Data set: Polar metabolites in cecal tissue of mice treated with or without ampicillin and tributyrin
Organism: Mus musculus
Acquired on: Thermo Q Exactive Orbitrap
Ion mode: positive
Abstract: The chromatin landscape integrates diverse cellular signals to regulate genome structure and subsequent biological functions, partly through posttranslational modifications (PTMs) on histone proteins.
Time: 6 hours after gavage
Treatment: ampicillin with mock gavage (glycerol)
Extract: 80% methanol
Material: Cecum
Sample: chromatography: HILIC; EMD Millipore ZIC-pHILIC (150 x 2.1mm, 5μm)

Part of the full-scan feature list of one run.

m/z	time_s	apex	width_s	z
439.382	127	5.1e5	10	-
535.400	127	5.0e5	12	-
860.669	127	4.7e5	7	-
600.468	127	4.6e5	16	-
504.426	127	4.0e5	9	-
824.575	127	4.0e5	23	-
447.169	127	3.4e5	11	-
542.207	127	3.2e5	7	-
604.405	127	2.7e5	11	-
806.486	127	2.6e5	14	-
336.326	128	5.3e5	16	1
313.143	128	5.1e5	14	1
352.321	128	3.3e5	14	1
354.337	128	3.0e5	12	1
330.246	128	2.6e5	7	-
415.341	128	2.6e5	11	1
72.972	128	2.2e5	12	-
107.085	128	1.7e5	9	-
433.353	128	1.4e5	9	1
356.262	128	1.4e5	9	-
380.337	128	1.3e5	16	-
400.305	128	1.2e5	14	1
430.389	128	1.2e5	12	1
397.295	128	1.2e5	14	-
251.981	128	9.7e4	14	-
334.253	128	9.3e4	7	-
316.231	128	9.1e4	7	-
205.086	128	8.7e4	12	-
336.311	128	8.1e4	21	-
416.373	128	7.8e4	11	-
418.352	128	7.7e4	11	-
415.356	128	7.5e4	11	-
328.321	128	6.6e4	9	-
377.327	128	5.3e4	16	-
403.342	128	5.1e4	7	-
421.317	128	5.0e4	12	-
384.311	128	4.9e4	16	-
383.316	128	4.6e4	12	-
360.180	128	4.5e4	14	-
168.978	128	4.5e4	10	-
97.101	128	4.3e4	12	-
557.413	128	6.2e5	14	-
699.407	128	6.1e5	7	-
524.863	128	5.4e5	11	-
737.485	128	5.1e5	11	2
627.418	128	4.3e5	11	-
796.541	128	4.0e5	9	-
802.531	128	3.9e5	7	-
644.493	128	3.8e5	12	-
483.377	128	3.3e5	9	-
357.300	130	5.5e5	14	-
405.321	130	4.0e5	14	1
394.353	130	3.2e5	16	1
397.201	130	3.2e5	12	1
350.327	130	2.5e5	16	-
295.118	130	2.4e5	14	1
91.054	130	2.2e5	14	-
299.149	130	1.9e5	10	-
398.241	130	1.1e5	9	-
326.305	130	1.1e5	10	-
343.154	130	1.0e5	12	-
116.053	130	1.0e5	27	-
165.076	130	9.8e4	14	-
333.300	130	9.0e4	14	-
370.332	130	8.8e4	14	-
388.341	130	8.2e4	12	-
368.315	130	8.0e4	14	-
64.016	130	8.0e4	16	-
414.215	130	7.9e4	9	-
129.054	130	7.1e4	12	-
186.004	130	6.6e4	12	-
386.208	130	6.4e4	16	-
306.300	130	6.4e4	14	-
289.274	130	6.1e4	16	-
324.289	130	5.9e4	14	-
302.215	130	5.1e4	7	-
300.289	130	4.8e4	16	-
253.979	130	4.4e4	12	-
282.279	130	4.4e4	16	-
444.332	130	6.2e5	14	-
615.487	130	5.9e5	7	-
824.650	130	5.7e5	21	1
715.471	130	5.1e5	11	2
623.452	130	4.8e5	14	-
841.648	130	4.7e5	18	-
671.444	130	4.7e5	9	-
648.432	130	4.4e5	7	-
460.269	130	4.2e5	19	-
867.664	130	3.3e5	12	-
595.381	130	2.9e5	7	-
375.311	132	4.1e5	16	1
327.253	132	3.6e5	14	1
353.269	132	3.5e5	16	1
362.290	132	3.1e5	14	-
345.264	132	1.9e5	14	1
369.263	132	1.2e5	19	-
392.338	132	9.1e4	18	-
351.253	132	8.3e4	19	-
298.274	132	7.9e4	19	-
147.065	132	7.5e4	10	-
308.295	132	6.9e4	16	-
315.122	132	5.9e4	14	-
437.194	132	5.2e4	12	-
319.284	132	4.5e4	14	-
704.009	132	4.7e5	16	-
781.591	132	4.6e5	21	-
395.277	133	5.0e4	12	-
772.525	134	4.9e5	23	-
804.590	134	3.6e5	7	-
489.361	134	2.9e5	9	-
387.193	135	5.9e5	18	1
404.220	135	2.3e5	18	-
296.258	135	1.9e5	18	1
329.269	135	1.5e5	18	-
358.304	135	1.3e5	12	-
404.300	135	1.3e5	18	1
280.263	135	1.2e5	19	-
249.206	135	9.3e4	11	-
242.186	135	9.2e4	16	-
371.280	135	7.8e4	19	-
332.149	135	5.2e4	12	-
359.279	135	4.6e4	16	-
741.560	135	6.2e5	19	-
866.660	135	5.4e5	23	-
823.639	135	5.3e5	11	-
820.583	135	4.6e5	11	-
717.559	135	4.3e5	36	-
299.258	137	1.5e5	18	1
72.973	137	1.3e5	11	-
316.285	137	1.0e5	19	-
347.279	137	9.4e4	14	-
297.133	137	6.1e4	19	-
312.253	137	4.7e4	20	-
791.540	137	6.1e5	18	-
738.541	137	5.6e5	21	-
824.613	137	4.0e5	18	-
714.542	137	3.7e5	23	-
848.614	137	3.0e5	7	-
848.652	137	2.8e5	11	-
828.551	137	2.7e5	9	-
316.212	139	2.0e5	18	-
234.185	139	9.1e4	21	-
228.171	139	8.2e4	12	-
379.305	139	5.8e4	14	-
278.248	139	5.8e4	21	-
314.269	139	5.0e4	19	-
720.583	139	3.2e5	21	-
714.507	139	3.1e5	25	-
534.347	139	2.6e5	18	-
239.128	140	3.6e5	14	1
163.075	140	2.3e5	23	-
184.073	140	2.2e5	39	-
256.227	140	1.9e5	18	1
191.164	140	1.5e5	16	-
158.154	140	1.4e5	20	-
271.227	140	9.3e4	14	-
243.183	140	9.3e4	16	-
280.175	140	6.9e4	14	-
309.227	140	6.0e4	12	-
299.162	140	4.9e4	9	-
294.243	140	4.7e4	18	-
728.522	141	4.5e5	18	-
753.526	141	2.8e5	14	-
295.227	142	3.0e5	23	1
307.248	142	2.7e5	13	1
113.060	142	1.5e5	18	-
274.084	142	1.2e5	13	-
288.253	142	7.3e4	16	-
321.227	142	7.0e4	12	-
236.149	142	6.8e4	13	-
274.165	142	5.9e4	14	-
207.159	142	5.6e4	18	-
263.149	142	5.4e4	16	-
257.057	142	5.1e4	13	-
240.196	142	4.6e4	14	-
307.212	142	4.3e4	9	-
755.576	142	6.1e5	21	-
736.574	142	6.0e5	27	-
701.530	142	5.5e5	23	-
490.322	142	4.8e5	9	-
446.295	142	3.7e5	18	-
578.374	142	2.6e5	11	-
163.133	144	6.0e5	13	1
314.217	144	2.7e5	14	1
242.211	144	2.4e5	16	1
211.169	144	2.4e5	16	1
358.244	144	2.0e5	16	1
251.185	144	1.8e5	13	-
279.232	144	1.7e5	16	1
402.270	144	1.4e5	16	-
401.262	144	1.3e5	14	2
239.164	144	1.2e5	18	-
284.207	144	1.0e5	14	-
198.160	144	1.0e5	13	-
214.155	144	9.4e4	13	-
293.232	144	9.4e4	13	-
195.138	144	9.3e4	25	-
219.123	144	8.8e4	13	-
211.133	144	8.7e4	32	-
215.176	144	8.4e4	16	-
423.275	144	8.3e4	16	-
269.175	144	7.5e4	32	-
197.117	144	7.4e4	27	-
180.159	144	6.3e4	13	-
229.180	144	6.3e4	16	-
251.164	144	6.0e4	31	-
237.148	144	5.7e4	27	-
225.148	144	5.3e4	32	-
300.217	144	5.2e4	21	-
260.168	144	5.0e4	7	-
328.196	144	4.7e4	9	-
246.170	144	4.4e4	14	-
320.207	144	4.4e4	14	-
843.665	144	4.3e5	18	-
445.288	144	4.1e5	7	-
729.527	144	2.9e5	11	-
690.506	144	2.5e5	22	-
123.080	146	5.4e5	18	1
97.065	146	2.9e5	25	-
211.096	146	2.9e5	11	-
149.060	146	2.1e5	11	-
193.159	146	2.0e5	14	1
95.085	146	2.0e5	31	-
379.249	146	1.9e5	16	2
181.122	146	1.8e5	18	-
201.160	146	1.7e5	14	-
270.191	146	1.4e5	20	-
121.101	146	1.4e5	20	-
184.145	146	1.3e5	13	-
220.133	146	1.2e5	14	-
267.159	146	1.1e5	18	-
99.044	146	1.1e5	23	-
175.148	146	1.0e5	14	-
199.133	146	9.8e4	16	-
191.128	146	9.6e4	13	-
277.216	146	8.3e4	23	-
209.117	146	7.7e4	13	-
249.170	146	7.6e4	14	-
242.175	146	7.6e4	14	-
357.236	146	7.4e4	14	-
105.033	146	7.1e4	14	-
298.186	146	7.1e4	16	-
151.112	146	7.0e4	29	-
328.233	146	6.7e4	16	-
245.138	146	6.6e4	16	-
295.190	146	6.0e4	22	-
157.086	146	6.0e4	22	-
240.180	146	6.0e4	13	-
227.212	146	5.8e4	11	-
145.122	146	5.7e4	18	-
284.170	146	5.7e4	11	-
346.222	146	5.6e4	14	-
311.185	146	5.4e4	20	-
208.154	146	4.9e4	11	-
109.065	146	4.7e4	29	-
318.191	146	4.7e4	23	-
260.149	146	4.7e4	14	-
190.126	146	4.6e4	9	-
222.091	146	4.4e4	13	-
752.521	146	3.6e5	9	-
704.552	146	3.6e5	14	-
669.547	146	3.1e5	16	-
626.521	146	3.0e5	18	-
566.364	146	2.7e5	9	-
775.637	146	2.3e5	11	-
232.191	148	1.7e5	13	-
262.165	148	9.3e4	13	-
285.170	148	9.1e4	16	-
280.139	148	7.4e4	13	-
297.242	148	6.7e4	36	-
253.180	148	5.3e4	23	-
263.113	148	4.4e4	9	-
161.132	148	4.4e4	13	-
273.170	148	4.3e4	20	-
740.464	148	3.8e5	14	-
678.506	148	3.6e5	22	-
800.578	148	3.2e5	11	-
774.565	148	3.1e5	11	-
467.301	148	2.1e5	13	-
330.264	149	2.5e5	14	1
101.060	149	1.8e5	20	-
141.091	149	1.8e5	27	-
169.086	149	1.6e5	18	-
246.152	149	1.6e5	11	-
73.065	149	1.3e5	18	-
227.128	149	1.2e5	39	-
197.154	149	1.1e5	18	-
137.096	149	1.1e5	25	-
229.143	149	1.1e5	22	-
215.128	149	9.6e4	18	-
111.080	149	8.8e4	31	-
139.075	149	8.0e4	31	-
179.143	149	7.4e4	20	-
324.201	149	7.4e4	14	-
213.148	149	7.3e4	32	-
315.196	149	7.0e4	11	-
235.169	149	6.8e4	16	-
125.096	149	6.6e4	32	-
180.102	149	5.9e4	22	-
129.091	149	5.7e4	22	-
283.154	149	5.6e4	20	-
149.117	149	5.3e4	13	-
325.201	149	5.0e4	27	-
372.259	149	4.6e4	11	-
243.123	149	4.6e4	27	-
159.102	149	4.5e4	20	-
313.201	149	4.4e4	11	-
623.503	150	3.2e5	14	-
859.532	150	3.2e5	20	-
721.555	150	2.9e5	16	-
301.216	151	5.6e5	14	1
235.190	151	3.4e5	13	1
115.075	151	2.8e5	29	-
183.102	151	2.5e5	14	-
352.248	151	2.1e5	14	1
109.101	151	1.8e5	31	-
258.116	151	1.8e5	9	-
335.222	151	1.7e5	16	1
290.160	151	1.7e5	13	-
117.091	151	1.6e5	13	-
206.081	151	1.5e5	11	-
254.159	151	1.3e5	16	-
278.160	151	1.2e5	13	-
218.139	151	1.2e5	11	-
187.144	151	1.1e5	16	-
336.202	151	1.1e5	14	-
99.080	151	1.1e5	22	-
154.134	151	1.1e5	13	-
171.149	151	1.0e5	27	-
229.191	151	9.8e4	11	-
201.112	151	8.3e4	16	-
171.102	151	8.2e4	31	-
173.117	151	7.8e4	25	-
183.138	151	7.4e4	20	-
268.175	151	7.4e4	14	-
131.107	151	7.3e4	22	-
153.091	151	6.9e4	32	-
290.142	151	6.9e4	7	-
224.165	151	6.7e4	14	-
165.091	151	6.6e4	20	-
241.143	151	6.6e4	27	-
237.133	151	6.4e4	14	-
318.219	151	6.3e4	13	-
240.143	151	6.0e4	25	-
267.180	151	5.8e4	20	-
228.160	151	5.3e4	18	-
226.165	151	5.3e4	9	-
296.170	151	5.1e4	9	-
179.107	151	4.9e4	25	-
125.060	151	4.9e4	20	-
127.112	151	4.5e4	22	-
264.181	151	4.4e4	16	-
97.101	151	4.4e4	18	-
348.202	151	4.4e4	11	-
182.081	151	4.3e4	9	-
235.154	151	4.3e4	18	-
177.127	151	4.3e4	13	-
780.587	151	5.4e5	20	-
674.511	151	3.0e5	14	-
841.576	151	2.2e5	20	-
861.546	151	2.1e5	13	-
799.567	151	1.8e5	16	-
135.102	153	2.9e5	13	-
255.159	153	2.2e5	18	-
186.149	153	2.1e5	18	-
165.112	153	2.0e5	11	-
253.144	153	1.7e5	13	-
210.170	153	1.5e5	11	-
198.128	153	1.5e5	13	-
317.211	153	1.4e5	14	-
122.096	153	1.3e5	13	-
59.049	153	8.9e4	22	-
221.175	153	7.6e4	11	-
223.154	153	7.4e4	18	-
198.185	153	7.1e4	13	-
131.070	153	6.9e4	23	-
304.176	153	6.4e4	18	-
169.122	153	6.3e4	31	-
214.144	153	6.1e4	18	-
199.169	153	5.9e4	16	-
182.139	153	5.4e4	7	-
402.234	153	5.0e4	11	-
315.253	153	4.6e4	14	-
276.181	153	4.5e4	18	-
256.155	153	4.5e4	18	-
835.534	153	5.0e5	13	-
674.438	153	4.0e5	13	-
605.549	153	3.7e5	25	-
664.455	153	3.2e5	18	1
690.470	153	2.7e5	18	-
855.578	153	2.7e5	13	-
815.561	153	2.6e5	20	-
826.593	153	2.4e5	11	-
860.534	153	2.2e5	9	-
800.651	153	2.1e5	16	-
652.538	153	1.9e5	11	-
459.280	153	1.9e5	11	-
155.107	155	2.6e5	27	-
272.186	155	2.0e5	11	-
234.170	155	1.7e5	11	-
